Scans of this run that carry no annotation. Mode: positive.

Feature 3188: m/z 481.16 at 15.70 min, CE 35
296.89 2
318.99 2
371.32 2
372.22 3
419.45 4
431.94 3
434.94 11
439.86 100
445.30 2
446.13 5
453.06 2
456.91 4
457.70 4
463.28 20
464.98 2
465.68 5
466.54 2
472.25 3

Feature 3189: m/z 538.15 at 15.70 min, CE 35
195.14 16
281.15 13
282.12 26
283.08 22
406.59 14
422.50 14
446.18 11
458.05 10
464.89 24
470.10 30
478.44 12
492.29 11
505.02 20
508.96 9
510.44 9
519.84 100
520.75 22
526.69 23

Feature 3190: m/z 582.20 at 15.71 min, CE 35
207.08 3
223.15 4
267.06 3
281.12 4
296.80 2
355.08 27
370.91 100
444.90 2
451.86 2
502.84 1
518.80 11
536.01 2

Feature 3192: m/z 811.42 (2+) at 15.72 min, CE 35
666.08 12
680.07 48
680.96 8
722.63 12
736.60 100
737.50 19
787.89 10
788.61 13
793.13 9
794.13 5
801.79 7
1065.46 7
1066.50 5
1164.56 18
1165.55 10
1166.55 4
1221.58 7
1222.56 5

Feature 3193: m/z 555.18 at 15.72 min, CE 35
355.06 17
356.13 21
370.07 7
370.91 47
372.04 100
408.64 9
457.66 10
508.79 10
513.73 6
519.09 9
519.92 18
528.01 8
536.34 14
537.36 29
538.67 10
539.77 22
542.69 14
548.41 27

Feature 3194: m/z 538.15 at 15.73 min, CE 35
281.17 20
283.13 28
324.07 18
418.19 26
446.03 22
459.16 32
467.20 22
469.77 29
478.56 19
481.64 27
491.38 22
492.18 24
493.03 19
504.91 46
515.28 26
519.83 100
520.92 27
523.87 31

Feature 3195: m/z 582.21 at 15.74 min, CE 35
207.17 3
223.11 5
267.15 5
281.05 5
355.13 27
370.98 100
445.02 2
451.87 1
503.07 2
518.90 11
535.88 1

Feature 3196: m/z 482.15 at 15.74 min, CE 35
283.22 3
297.00 4
337.47 3
435.41 15
436.20 8
438.85 5
440.72 100
446.98 9
452.04 8
452.76 20
453.80 5
454.98 10
456.61 3
458.41 12
463.96 22
465.39 8
466.99 14
467.84 7

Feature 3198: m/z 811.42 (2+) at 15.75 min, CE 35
666.08 12
680.10 47
680.97 9
722.57 12
727.61 4
736.57 100
737.48 18
788.11 18
788.96 4
793.62 8
801.62 5
994.44 4
1065.48 7
1066.47 4
1164.56 16
1165.53 10
1221.51 7
1222.53 4

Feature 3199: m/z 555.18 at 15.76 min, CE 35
355.96 17
366.99 17
371.07 63
372.04 100
408.91 16
481.69 11
499.13 20
508.51 24
513.73 13
516.93 16
519.97 20
529.12 13
535.88 14
537.11 26
538.48 11
539.19 16
540.08 49
548.50 15

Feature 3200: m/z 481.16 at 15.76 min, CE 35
166.88 4
371.83 2
407.94 3
408.77 3
418.96 3
420.57 3
422.60 3
434.99 8
438.12 2
439.89 100
440.98 2
446.11 10
452.51 4
456.43 3
457.50 10
459.85 4
462.98 11
463.74 15

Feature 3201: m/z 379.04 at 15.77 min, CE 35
310.12 44
311.02 100
337.84 1

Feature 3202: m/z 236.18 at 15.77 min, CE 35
86.08 33
87.18 17
151.12 9
166.09 100
221.10 3

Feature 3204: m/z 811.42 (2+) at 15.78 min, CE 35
665.85 6
666.71 6
679.85 23
680.58 31
722.59 12
728.27 4
736.60 100
737.53 13
788.12 20
793.27 7
794.02 4
801.79 6
1065.52 7
1066.53 4
1164.59 15
1165.61 9
1221.56 6
1222.57 4

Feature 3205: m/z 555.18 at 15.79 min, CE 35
356.15 21
371.02 57
371.98 100
408.88 16
457.95 18
482.34 16
490.28 11
508.71 23
513.58 11
519.21 11
519.93 29
524.97 13
536.56 32
537.50 27
538.33 19
539.75 19
540.80 11
542.90 17

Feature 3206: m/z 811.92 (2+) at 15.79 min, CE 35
666.30 11
667.11 4
680.24 45
681.05 19
722.85 12
723.65 6
728.75 5
736.81 100
737.62 32
788.43 17
789.08 8
794.14 9
802.21 7
1066.50 7
1164.55 8
1165.52 17
1166.52 6
1222.62 7

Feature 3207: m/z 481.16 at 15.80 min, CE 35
223.05 2
318.82 2
371.21 2
419.38 3
423.80 3
434.86 10
435.89 7
436.92 6
439.91 100
445.99 8
447.03 2
451.30 3
453.99 4
457.16 9
457.87 2
462.61 6
463.42 15
465.71 6

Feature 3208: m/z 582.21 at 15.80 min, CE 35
207.04 2
223.15 4
267.10 5
281.17 3
297.04 2
355.06 27
370.94 100
444.77 1
451.90 2
503.02 2
518.30 2
518.98 10
535.89 2

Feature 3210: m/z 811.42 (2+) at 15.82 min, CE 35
665.85 7
666.53 6
680.18 55
722.35 7
723.13 8
727.74 6
736.59 100
737.46 21
788.11 19
793.21 6
793.98 5
801.70 5
1065.47 8
1066.55 5
1164.54 18
1165.56 10
1221.62 8
1222.58 4

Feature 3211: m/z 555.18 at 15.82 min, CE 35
296.49 6
355.12 11
355.94 12
371.08 55
372.02 100
461.81 10
467.23 40
508.28 10
509.00 15
513.76 8
518.72 9
519.80 15
530.97 9
537.05 48
537.95 7
539.78 8
542.50 12
548.45 7

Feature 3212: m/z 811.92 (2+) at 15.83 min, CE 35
666.29 14
667.04 5
680.25 42
680.94 16
681.58 6
722.87 12
723.66 6
728.14 6
736.78 100
737.63 44
788.52 22
793.67 11
802.30 8
1066.51 6
1164.56 8
1165.55 16
1166.57 6
1222.61 7

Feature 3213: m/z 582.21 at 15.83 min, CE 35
207.14 4
223.12 4
267.16 5
281.10 4
297.09 1
339.36 1
355.13 25
370.94 100
445.01 2
451.87 1
502.90 3
518.83 11
535.88 2

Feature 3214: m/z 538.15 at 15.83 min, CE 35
298.14 13
332.21 18
335.46 17
424.86 15
438.27 17
446.15 19
472.19 51
482.82 14
491.90 53
492.88 18
499.93 30
510.34 14
515.84 14
519.71 21
520.34 100
521.27 16
521.94 15
522.94 17

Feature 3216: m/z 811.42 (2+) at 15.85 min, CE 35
666.12 12
680.09 47
680.98 9
722.56 11
723.67 4
727.74 5
736.61 100
737.48 16
788.10 20
789.11 5
793.45 7
801.79 5
1065.47 7
1066.55 4
1164.56 13
1165.56 11
1221.56 8
1222.64 5

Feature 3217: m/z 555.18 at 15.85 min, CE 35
356.07 10
370.90 46
371.97 100
466.84 9
474.64 15
481.93 8
505.21 8
509.07 13
510.97 8
519.40 11
520.01 22
520.95 8
522.97 8
525.01 8
534.59 10
536.28 23
537.24 21
538.12 13

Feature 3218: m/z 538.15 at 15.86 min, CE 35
283.14 35
372.04 24
424.87 40
446.04 29
462.08 34
471.93 48
491.90 53
493.05 24
497.32 32
505.16 40
506.91 48
515.03 58
517.68 41
519.86 100
520.87 86
522.12 23
523.37 29
528.64 28

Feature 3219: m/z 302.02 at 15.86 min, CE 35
231.51 2
244.32 1
245.96 3
255.20 2
256.13 6
258.15 2
259.12 2
260.84 100
271.99 1
278.64 25
283.36 3
284.26 2
284.99 1
285.93 2
290.83 1
292.60 1

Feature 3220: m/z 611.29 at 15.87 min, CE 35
195.13 13
196.10 5
236.16 7
237.28 4
365.26 5
366.28 11
368.23 6
369.18 10
397.34 46
398.27 92
399.27 18
436.29 8
437.22 16
448.21 43
449.22 100
450.29 19
578.26 31
579.37 8

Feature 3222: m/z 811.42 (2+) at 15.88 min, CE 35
666.13 22
679.85 45
680.51 36
722.66 18
736.31 82
737.02 100
788.17 27
788.97 8
792.85 7
793.56 8
801.70 9
994.49 8
1065.45 11
1066.51 6
1164.53 26
1165.49 14
1221.59 12
1222.66 7

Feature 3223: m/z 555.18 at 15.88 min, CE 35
355.28 8
356.14 21
371.03 68
372.01 100
466.93 12
493.54 10
508.61 15
511.33 11
513.93 11
520.00 9
527.69 9
536.18 30
536.88 12
537.49 18
539.56 38
540.67 9
542.68 14
550.19 8

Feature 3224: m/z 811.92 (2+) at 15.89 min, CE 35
666.22 11
680.25 47
681.02 17
722.80 11
723.57 6
736.84 100
737.57 31
788.36 14
789.03 8
793.73 9
801.94 5
802.61 6
995.53 4
1066.48 7
1164.66 9
1165.59 15
1166.64 6
1222.62 8

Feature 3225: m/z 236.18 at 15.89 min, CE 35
86.12 35
87.13 17
151.10 9
166.08 100
221.04 4

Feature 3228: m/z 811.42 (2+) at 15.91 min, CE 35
666.09 22
679.79 48
680.51 55
722.66 24
728.11 10
736.31 100
736.93 92
737.55 37
788.11 29
789.05 11
793.74 16
801.74 11
1065.49 14
1066.50 9
1164.48 32
1165.55 19
1221.61 14
1222.63 8

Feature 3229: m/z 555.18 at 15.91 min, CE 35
267.11 8
356.13 22
370.85 39
371.92 100
408.73 11
426.70 8
460.93 8
490.52 8
508.94 17
517.28 10
519.61 43
535.99 10
537.23 27
538.23 8
539.03 13
540.05 10
540.85 10
542.55 10

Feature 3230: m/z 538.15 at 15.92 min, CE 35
281.11 11
282.37 18
283.14 19
380.84 13
402.19 11
446.07 13
447.71 13
452.80 12
462.62 13
470.10 17
484.63 10
491.68 30
507.87 18
509.17 12
516.36 17
519.85 100
520.86 64
522.22 18

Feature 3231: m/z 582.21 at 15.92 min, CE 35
207.13 3
223.11 5
267.02 5
281.15 5
284.97 1
296.98 1
355.09 29
368.21 1
370.94 100
444.96 3
451.91 2
502.89 1
518.25 2
518.98 9
536.20 1
540.93 1
567.73 1

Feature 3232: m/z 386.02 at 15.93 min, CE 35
338.02 8
339.06 13
349.98 60
352.92 67
354.95 42
355.92 1
356.91 2
367.74 52
368.98 1
370.85 100
371.59 1
372.46 4
385.66 4

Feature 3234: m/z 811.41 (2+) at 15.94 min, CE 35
665.84 8
666.55 7
680.11 51
681.13 12
722.76 14
727.69 5
736.59 100
737.48 23
788.15 20
793.25 7
794.05 5
801.70 6
1065.48 7
1066.48 5
1164.56 18
1165.53 10
1221.58 6
1222.54 4

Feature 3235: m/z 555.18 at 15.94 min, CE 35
356.11 10
370.94 35
372.00 100
431.67 5
457.96 8
490.53 6
508.72 29
519.67 18
526.80 5
528.43 21
534.19 14
536.60 9
537.46 8
539.70 8
540.43 6
542.95 11
546.09 7
548.61 8

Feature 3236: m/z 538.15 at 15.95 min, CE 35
281.03 63
283.22 36
326.20 28
341.22 30
471.59 49
491.38 29
492.07 57
493.64 43
496.30 24
496.91 53
501.92 54
505.09 68
506.05 27
506.99 29
517.64 46
519.80 98
520.84 100
523.02 38

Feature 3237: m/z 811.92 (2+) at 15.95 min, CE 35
666.21 15
667.02 5
680.25 46
681.04 18
722.82 13
723.47 6
736.84 100
737.63 33
788.44 20
789.09 10
793.72 9
802.17 8
1066.50 8
1164.50 9
1165.50 20
1166.54 5
1221.74 4
1222.62 7

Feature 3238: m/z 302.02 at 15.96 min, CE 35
246.02 3
260.15 6
260.81 100
278.73 29

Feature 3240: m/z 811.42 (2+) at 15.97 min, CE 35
665.79 8
666.56 6
680.08 42
681.06 8
722.65 14
727.73 4
736.57 100
737.47 18
788.06 16
788.94 4
793.24 7
794.06 5
801.72 6
1065.44 7
1164.55 15
1165.57 10
1221.56 6
1222.54 4

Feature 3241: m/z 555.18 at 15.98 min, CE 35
355.08 10
356.17 26
371.18 80
372.02 100
454.83 9
461.30 13
474.72 18
508.34 14
518.70 9
519.90 24
527.91 17
536.05 23
537.02 22
537.81 15
539.35 27
540.25 25
543.00 17
548.56 16

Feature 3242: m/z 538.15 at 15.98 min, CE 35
282.05 13
283.18 46
318.07 15
442.66 27
445.00 19
446.22 25
453.28 13
465.74 29
471.70 45
491.97 65
501.52 19
504.96 29
506.85 16
509.74 15
519.95 100
520.95 66
522.07 42
522.85 33

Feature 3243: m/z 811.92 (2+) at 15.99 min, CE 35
665.93 5
666.61 13
680.25 50
681.03 21
722.90 12
723.58 7
728.58 6
736.79 100
737.53 41
788.58 27
793.69 11
802.46 5
995.48 5
1066.44 8
1164.55 8
1165.57 18
1166.58 7
1222.56 8

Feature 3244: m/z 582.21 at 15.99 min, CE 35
207.05 3
223.15 5
267.05 5
281.03 4
296.99 1
355.10 31
370.94 100
444.89 1
451.88 2
502.93 1
518.30 1
518.93 9
536.06 2

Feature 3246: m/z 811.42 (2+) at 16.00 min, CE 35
666.08 12
680.10 47
681.04 11
722.66 14
736.61 100
737.51 24
787.77 9
788.54 11
793.13 6
794.04 5
801.72 7
994.51 4
1065.49 7
1066.48 3
1164.58 17
1165.56 12
1221.52 8
1222.58 4

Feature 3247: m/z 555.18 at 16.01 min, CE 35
355.08 30
356.09 33
371.03 100
371.95 96
407.16 31
459.04 17
496.12 39
508.76 59
511.46 21
519.78 44
525.03 33
534.51 27
536.50 33
537.62 40
539.13 21
539.87 45
542.60 56
548.46 23

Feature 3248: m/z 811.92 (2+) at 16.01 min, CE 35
666.27 11
666.98 5
680.25 48
681.04 18
723.03 15
728.18 6
736.81 100
737.52 44
788.57 24
793.67 11
802.22 8
995.47 4
1065.51 4
1066.53 8
1164.75 11
1165.58 16
1166.57 6
1222.56 8

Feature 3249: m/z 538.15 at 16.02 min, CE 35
253.11 10
281.23 11
326.30 14
396.88 10
425.88 17
446.15 23
469.82 14
471.65 24
491.53 10
492.16 41
495.03 15
496.83 13
505.05 38
507.17 14
510.11 14
520.00 100
520.84 31
521.87 32

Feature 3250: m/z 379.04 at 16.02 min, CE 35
309.99 30
310.99 100

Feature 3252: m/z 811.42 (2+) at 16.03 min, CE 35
665.77 8
666.58 8
680.06 47
681.06 11
722.41 7
723.13 8
736.59 100
737.48 19
788.26 21
793.23 7
794.10 4
801.73 7
1065.53 6
1066.57 4
1164.53 17
1165.46 9
1221.57 5
1222.60 4

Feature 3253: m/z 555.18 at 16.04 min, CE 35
356.14 21
370.96 29
372.02 100
474.51 9
491.51 6
508.83 11
519.28 7
519.96 11
525.96 12
533.18 12
534.92 7
535.65 9
536.70 32
537.59 12
539.42 16
540.15 7
543.75 8
548.86 9

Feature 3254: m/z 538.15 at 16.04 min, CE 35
223.11 62
283.10 100
298.99 33
425.55 51
444.10 56
470.09 71
474.76 58
490.19 38
496.43 27
497.17 39
505.00 34
515.03 33
519.79 77
520.39 72
521.02 72
521.94 35
523.36 81
528.74 28

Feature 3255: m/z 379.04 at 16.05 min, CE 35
310.12 48
311.01 100
338.00 1

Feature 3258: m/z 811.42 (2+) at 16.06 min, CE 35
666.05 14
679.78 25
680.51 28
722.64 13
727.73 5
736.59 100
737.48 20
788.10 16
789.17 4
793.58 9
801.65 6
994.47 4
1065.51 8
1066.52 5
1164.54 16
1165.54 11
1221.57 6
1222.58 4

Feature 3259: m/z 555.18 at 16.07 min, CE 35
355.98 29
370.99 46
372.02 100
467.29 16
508.76 17
510.77 9
514.14 12
519.92 25
523.67 10
525.01 14
526.71 12
529.06 9
536.15 14
537.12 32
538.25 15
539.14 10
539.88 11
542.59 16

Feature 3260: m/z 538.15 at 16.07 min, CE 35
281.17 32
283.30 20
443.70 19
462.42 29
469.73 40
481.38 18
482.93 22
491.04 23
493.12 16
496.84 53
504.96 45
506.68 27
507.80 34
511.04 24
515.38 18
520.13 100
521.15 23
522.59 49

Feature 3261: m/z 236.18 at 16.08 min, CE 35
86.13 38
87.11 19
151.04 9
166.07 100
221.10 4

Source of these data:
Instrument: LTQ-FT (Thermo Fisher Scientific)
This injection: a blank or control run
Project: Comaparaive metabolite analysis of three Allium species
